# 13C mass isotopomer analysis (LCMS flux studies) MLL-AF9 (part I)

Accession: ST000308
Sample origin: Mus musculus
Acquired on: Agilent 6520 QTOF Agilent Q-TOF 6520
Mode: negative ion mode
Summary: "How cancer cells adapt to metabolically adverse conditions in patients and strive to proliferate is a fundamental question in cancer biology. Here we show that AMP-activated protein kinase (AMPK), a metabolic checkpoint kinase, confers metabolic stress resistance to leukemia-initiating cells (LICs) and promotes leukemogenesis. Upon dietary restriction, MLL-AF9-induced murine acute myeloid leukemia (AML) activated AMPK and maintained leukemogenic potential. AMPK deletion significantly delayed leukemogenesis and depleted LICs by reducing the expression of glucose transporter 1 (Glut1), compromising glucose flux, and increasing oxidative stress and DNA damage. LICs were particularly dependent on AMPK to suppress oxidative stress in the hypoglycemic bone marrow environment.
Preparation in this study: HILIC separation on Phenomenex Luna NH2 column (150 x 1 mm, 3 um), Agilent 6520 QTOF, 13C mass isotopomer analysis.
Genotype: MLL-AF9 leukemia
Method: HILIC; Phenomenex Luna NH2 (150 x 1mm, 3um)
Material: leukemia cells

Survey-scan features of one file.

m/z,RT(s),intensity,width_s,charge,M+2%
571.109,106,2.0e3,14,-,-
436.962,106,1.9e3,12,-,-
500.958,106,1.7e3,14,-,-
458.220,106,1.6e3,11,-,-
502.957,106,1.3e3,13,-,-
488.272,106,1.3e3,8,-,-
442.961,106,1.3e3,9,-,-
379.260,107,4.0e3,16,1,49
719.150,107,3.8e3,16,1,76
474.921,107,2.6e3,11,-,-
452.977,107,2.5e3,13,-,-
486.940,107,2.1e3,13,-,-
607.293,107,2.1e3,14,1,66
496.286,107,2.0e3,5,-,-
466.998,107,1.6e3,13,-,-
450.979,107,1.4e3,12,-,-
369.244,108,2.4e3,29,-,-
512.982,108,1.9e3,10,-,-
463.009,108,1.8e3,13,-,-
496.969,108,1.8e3,9,-,-
479.019,108,1.6e3,8,-,-
454.976,108,1.6e3,17,-,-
444.235,108,1.6e3,20,-,-
477.022,108,1.5e3,11,-,-
438.286,108,1.4e3,6,-,-
510.984,108,1.3e3,11,-,-
461.012,108,1.3e3,10,-,-
711.307,109,3.0e3,14,1,-
374.243,109,3.0e3,16,-,-
498.259,109,2.4e3,4,-,-
681.305,109,2.0e3,9,1,-
470.307,109,1.9e3,9,-,-
363.226,109,1.6e3,11,-,-
498.965,109,1.5e3,13,-,-
404.998,109,1.5e3,9,-,-
426.313,110,4.5e3,6,-,-
392.287,110,4.1e3,13,-,-
465.005,110,2.2e3,11,-,-
333.226,110,2.1e3,20,-,-
585.339,110,2.0e3,12,1,-
648.124,110,1.6e3,7,-,-
661.372,110,1.3e3,14,-,-
515.285,111,3.6e3,23,-,-
242.174,111,2.6e3,15,-,-
438.294,111,1.9e3,15,-,-
521.107,111,1.8e3,17,-,-
219.174,111,1.7e3,16,-,-
571.315,111,1.5e3,10,-,-
453.165,111,1.4e3,10,-,-
596.332,111,1.3e3,11,-,-
439.283,112,3.6e3,27,-,-
461.336,112,3.3e3,6,-,-
502.269,112,1.9e3,13,-,-
297.045,112,1.9e3,13,-,-
91.023,112,1.7e3,12,-,-
466.306,112,1.6e3,18,-,-
674.508,112,1.5e3,11,-,-
573.108,112,1.5e3,14,-,-
667.314,112,1.5e3,12,-,-
559.322,112,1.4e3,12,-,-
676.276,112,1.3e3,15,-,-
688.284,112,1.3e3,11,-,-
578.331,112,1.2e3,13,-,-
375.292,113,4.2e3,17,-,-
556.318,113,3.7e3,14,1,64
387.275,113,3.5e3,14,1,-
519.109,113,3.3e3,19,-,-
528.286,113,2.9e3,15,-,-
374.251,113,2.7e3,10,-,-
681.299,113,2.3e3,8,-,-
361.259,113,2.1e3,18,-,-
297.241,113,2.1e3,10,-,-
343.169,113,2.1e3,15,-,-
744.548,113,1.8e3,11,-,-
621.321,113,1.6e3,14,-,-
582.359,113,1.6e3,11,-,-
533.124,113,1.5e3,18,-,-
289.076,113,1.3e3,9,-,-
742.538,114,4.5e3,18,1,-
149.009,114,3.0e3,18,-,-
480.308,114,2.7e3,12,-,-
525.282,114,2.1e3,15,-,-
441.293,114,1.7e3,8,-,-
371.278,114,1.7e3,13,-,-
431.166,114,1.5e3,11,-,-
572.316,114,1.5e3,15,-,-
613.351,114,1.4e3,8,-,-
256.058,114,1.3e3,17,-,-
554.340,115,5.3e3,13,1,-
405.301,115,3.8e3,11,-,-
516.311,115,2.2e3,10,-,-
766.532,115,1.8e3,10,1,-
373.293,115,1.6e3,19,-,-
440.287,115,1.4e3,19,-,-
241.072,115,1.3e3,14,-,-
341.304,115,1.3e3,8,-,-
730.560,116,3.2e3,13,-,-
776.562,116,3.0e3,16,1,-
792.573,116,2.0e3,21,1,-
836.483,116,1.7e3,21,-,-
121.034,116,1.4e3,16,-,-
437.289,117,4.9e3,19,-,-
463.324,117,3.0e3,18,-,-
724.485,117,2.3e3,9,2,-
315.288,117,1.8e3,16,-,-
830.620,117,1.7e3,10,-,-
778.574,117,1.5e3,17,-,-
285.269,118,4.6e3,19,-,-
524.276,118,4.1e3,26,-,-
794.558,118,2.2e3,25,1,-
756.582,118,1.8e3,15,-,-
489.346,118,1.8e3,10,-,-
871.692,118,1.8e3,18,-,-
170.027,118,1.5e3,14,-,-
833.621,118,1.4e3,15,-,-
723.481,118,1.3e3,13,-,-
580.343,119,5.9e3,16,1,-
475.362,119,4.9e3,21,1,-
473.372,119,4.7e3,7,-,-
795.165,119,3.4e3,12,1,45
834.483,119,3.4e3,17,1,-
873.700,119,3.3e3,14,1,31
780.569,119,2.5e3,22,1,-
872.672,119,1.7e3,14,-,-
435.290,120,5.9e3,12,1,-
401.325,120,5.7e3,21,-,-
599.524,120,5.6e3,12,1,-
820.603,120,5.2e3,17,1,-
793.167,120,3.8e3,12,-,-
539.320,120,3.7e3,17,-,-
729.424,120,3.7e3,9,-,-
772.585,120,2.8e3,15,-,-
793.304,120,2.4e3,14,1,-
509.355,120,2.3e3,24,1,53
462.357,120,2.0e3,7,-,-
773.598,120,1.6e3,12,-,-
870.692,120,1.5e3,7,-,-
866.665,120,1.3e3,11,-,-
818.617,121,5.1e3,24,1,-
675.521,121,4.7e3,9,1,-
533.394,121,4.5e3,11,1,-
673.531,121,3.6e3,6,-,-
729.564,121,3.3e3,20,-,-
794.168,121,3.2e3,11,-,-
704.570,121,3.0e3,17,-,-
730.425,121,2.8e3,8,1,-
281.246,121,2.6e3,22,-,-
806.611,121,2.4e3,10,1,69
832.610,121,2.0e3,20,-,-
834.617,121,2.0e3,23,-,-
429.313,121,1.7e3,19,-,-
339.232,121,1.6e3,9,-,-
835.635,121,1.4e3,20,-,-
412.255,121,1.3e3,13,-,-
604.494,122,5.9e3,10,-,-
765.398,122,4.8e3,10,1,57
477.367,122,4.2e3,17,-,-
626.518,122,4.1e3,6,-,-
61.018,122,2.7e3,22,-,-
757.611,122,2.6e3,8,1,-
311.295,122,2.4e3,12,-,-
606.496,122,2.2e3,8,-,-
810.677,122,2.2e3,10,1,-
614.360,122,1.9e3,20,-,-
790.596,122,1.9e3,30,1,-
613.498,122,1.5e3,11,-,-
501.407,122,1.4e3,7,-,-
493.361,122,1.3e3,6,-,-
782.609,122,1.3e3,7,-,-
610.535,122,1.3e3,12,-,-
575.455,122,1.2e3,4,-,-
796.563,123,5.9e3,19,1,50
646.609,123,4.6e3,17,1,-
398.282,123,4.2e3,20,-,-
477.361,123,4.0e3,17,1,-
289.085,123,3.3e3,10,-,-
711.643,123,2.9e3,6,-,-
607.484,123,2.5e3,11,-,-
381.265,123,2.4e3,9,-,-
648.629,123,2.3e3,8,1,49
757.601,123,2.2e3,26,1,-
852.651,123,1.9e3,17,-,-
483.355,123,1.8e3,12,-,-
795.582,123,1.4e3,14,-,-
623.412,123,1.2e3,9,-,-
605.479,124,5.5e3,9,-,-
652.520,124,4.5e3,10,-,-
711.466,124,3.0e3,7,-,-
712.642,124,2.5e3,8,-,-
637.506,124,2.4e3,12,-,-
271.099,124,2.2e3,25,-,-
639.517,124,1.9e3,14,-,-
836.630,124,1.3e3,21,-,-
574.493,124,1.3e3,16,-,-
569.363,124,1.3e3,18,-,-
652.524,125,5.3e3,8,-,-
620.595,125,1.9e3,20,-,-
799.562,125,1.4e3,24,-,-
862.657,125,1.3e3,14,-,-
379.269,126,5.0e3,10,-,-
377.288,126,3.7e3,11,-,-
134.893,126,3.5e3,16,-,-
635.502,126,3.3e3,12,-,-
730.572,126,2.0e3,4,-,-
734.578,127,3.7e3,19,-,-
756.563,127,1.5e3,8,-,-
714.618,127,1.4e3,14,-,-
622.609,127,1.3e3,15,-,-
435.318,128,6.0e3,4,-,-
693.632,128,5.7e3,14,-,-
599.367,128,5.0e3,21,-,-
613.359,128,4.3e3,11,-,-
473.378,128,4.0e3,9,-,-
696.631,128,2.4e3,10,-,-
410.277,128,2.1e3,8,-,-
351.262,128,2.1e3,12,-,-
424.788,128,1.8e3,7,-,-
345.114,128,1.7e3,15,-,-
958.965,128,1.5e3,12,-,-
136.891,128,1.5e3,17,-,-
479.172,129,3.6e3,22,-,-
372.301,129,2.1e3,17,-,-
691.602,130,5.7e3,11,-,-
437.308,130,4.5e3,7,1,-
116.928,130,1.9e3,15,-,-
636.506,130,1.9e3,5,-,-
128.034,130,1.6e3,21,-,-
434.263,130,1.4e3,9,-,-
867.185,131,6.0e3,10,1,104
694.636,131,4.7e3,21,-,-
736.577,131,1.7e3,13,-,-
747.378,131,1.5e3,16,-,-
693.643,132,6.0e3,16,-,-
737.339,132,5.4e3,17,1,78
379.283,132,4.5e3,7,-,-
531.314,132,3.6e3,9,1,-
696.638,132,3.0e3,6,-,-
470.314,132,1.8e3,23,-,-
597.354,132,1.5e3,11,-,-
872.177,132,1.3e3,4,-,-
119.035,133,5.8e3,16,-,-
691.589,133,5.7e3,10,-,-
211.131,133,1.6e3,8,-,-
581.381,133,1.5e3,5,-,-
614.557,134,4.5e3,17,-,-
645.568,134,2.9e3,9,-,-
713.611,134,2.4e3,19,-,-
731.568,134,2.0e3,29,-,-
509.361,134,2.0e3,6,-,-
459.364,135,4.6e3,7,-,-
437.315,135,3.5e3,5,-,-
422.794,135,3.0e3,11,-,-
827.579,135,2.9e3,11,1,-
439.290,135,2.8e3,12,-,-
695.635,135,2.7e3,18,-,-
616.549,135,2.7e3,9,-,-
740.342,135,2.2e3,8,-,-
738.550,135,1.5e3,7,-,-
729.590,135,1.5e3,6,-,-
745.624,135,1.4e3,7,-,-
1091.249,135,1.3e3,6,-,-
617.499,136,5.2e3,8,-,-
695.178,136,5.0e3,9,1,62
388.829,136,4.3e3,12,-,-
637.488,136,4.2e3,6,-,-
424.792,136,3.7e3,8,-,-
735.576,136,3.6e3,19,-,-
383.068,136,3.2e3,11,-,-
392.824,136,2.9e3,13,-,-
754.567,136,2.9e3,26,-,-
749.589,136,2.6e3,8,-,-
821.643,136,2.6e3,8,-,-
717.587,136,2.6e3,8,1,61
386.833,136,2.2e3,11,-,-
471.110,136,1.7e3,7,-,-
619.497,136,1.6e3,4,-,-
697.631,136,1.6e3,7,-,-
571.114,136,1.5e3,7,-,-
465.299,137,5.8e3,37,-,-
638.207,137,5.5e3,10,-,-
751.566,137,5.1e3,10,-,-
397.091,137,4.9e3,8,1,-
390.830,137,4.8e3,8,-,-
640.577,137,3.7e3,8,-,-
615.520,137,3.7e3,7,-,-
659.202,137,3.3e3,8,-,-
426.789,137,3.1e3,12,-,-
575.118,137,3.1e3,8,1,-
455.331,137,3.0e3,24,-,-
480.175,137,2.9e3,10,-,-
455.060,137,2.5e3,6,-,-
589.170,137,2.4e3,12,-,-
618.494,137,2.4e3,9,-,-
590.487,137,2.3e3,15,-,-
121.031,137,2.3e3,17,-,-
249.159,137,2.0e3,9,-,-
129.091,137,1.9e3,49,-,-
743.613,137,1.7e3,8,-,-
346.122,137,1.7e3,9,-,-
437.137,137,1.5e3,37,-,-
647.514,137,1.4e3,11,-,-
247.052,138,2.2e3,6,-,-
481.170,138,1.9e3,7,-,-
311.116,138,1.7e3,9,-,-
553.192,138,1.5e3,25,-,-
579.074,139,5.7e3,6,-,-
581.072,139,3.6e3,6,-,-
369.239,139,3.5e3,34,-,-
211.079,139,3.4e3,7,-,-
419.083,139,3.1e3,4,-,-
543.103,139,2.9e3,4,-,-
93.034,139,2.3e3,5,-,-
513.318,140,6.1e3,6,-,-
579.346,140,6.0e3,5,-,-
391.287,140,5.6e3,6,-,-
1052.653,140,5.5e3,4,-,-
224.068,140,4.8e3,6,-,-
281.247,140,4.4e3,6,-,-
713.192,140,3.0e3,8,1,-
894.946,140,2.6e3,5,-,-
607.385,140,1.8e3,9,-,-
591.261,140,1.7e3,7,-,-
372.157,140,1.5e3,5,-,-
608.388,141,3.4e3,5,-,-
1080.685,141,2.6e3,5,-,-
794.946,141,2.3e3,6,-,-
744.952,141,2.1e3,6,-,-
694.951,141,2.0e3,8,-,-
994.940,141,2.0e3,4,-,-
125.034,141,1.9e3,9,-,-
804.531,141,1.9e3,5,-,-
464.312,141,1.7e3,5,-,-
242.081,141,1.5e3,5,-,-
1081.691,142,5.0e3,6,-,-
134.046,142,4.7e3,8,-,-
1056.674,142,3.9e3,4,-,-
356.102,142,3.1e3,8,-,-
680.450,142,2.8e3,6,-,-
1065.700,142,2.4e3,6,-,-
1083.686,142,2.4e3,4,-,-
1010.580,142,1.8e3,4,-,-
153.992,142,1.7e3,17,-,-
644.959,142,1.6e3,11,-,-
606.231,142,1.3e3,7,-,-
590.258,143,4.6e3,7,-,-
616.288,143,4.4e3,9,1,84
574.300,143,3.8e3,7,-,-
241.082,143,2.9e3,9,-,-
296.081,143,2.3e3,6,-,-
592.253,143,1.6e3,7,-,-
251.031,143,1.5e3,12,-,-
164.036,143,1.5e3,5,-,-
632.265,143,1.5e3,5,-,-
494.966,143,1.4e3,7,-,-
806.551,144,5.4e3,12,1,-
576.285,144,2.6e3,7,-,-
682.430,144,2.6e3,12,1,-
1190.585,144,2.3e3,6,1,-
732.508,144,1.8e3,8,-,-
336.265,144,1.7e3,11,-,-
656.403,145,5.0e3,9,1,48
756.496,145,5.0e3,19,1,64
780.523,145,3.7e3,8,1,-
588.369,145,3.1e3,8,-,-
705.993,145,2.7e3,5,-,-
769.543,145,2.6e3,7,-,-
708.439,145,2.4e3,7,1,45
497.253,145,2.0e3,13,-,-
380.975,145,1.4e3,28,-,-
610.404,145,1.2e3,4,-,-
444.975,145,1.2e3,12,-,-
836.426,146,5.8e3,6,1,-
590.359,146,4.9e3,8,1,-
896.018,146,3.5e3,7,-,-
734.457,146,3.2e3,8,1,44
842.624,146,2.9e3,17,1,-
742.445,146,2.6e3,7,-,-
845.628,146,1.6e3,17,-,-
727.993,146,1.5e3,7,-,-
982.990,146,1.5e3,7,-,-
498.261,146,1.2e3,10,-,-
727.544,147,4.2e3,30,1,-
832.555,147,3.2e3,22,1,-
369.242,147,2.5e3,16,-,-
539.252,147,2.2e3,16,-,-
804.400,147,1.9e3,6,-,-
792.537,147,1.5e3,16,-,-
280.982,147,1.3e3,17,-,-
966.996,147,1.3e3,7,-,-
702.536,148,5.0e3,20,1,19
673.480,148,4.3e3,20,-,-
390.168,148,3.5e3,10,-,-
848.643,148,3.5e3,27,1,-
305.079,148,3.4e3,4,-,-
699.495,148,2.0e3,22,-,-
825.571,148,1.9e3,4,-,-
818.583,148,1.6e3,11,-,-
794.525,149,4.5e3,19,-,-
847.643,149,3.8e3,32,-,-
675.493,149,2.9e3,21,1,-
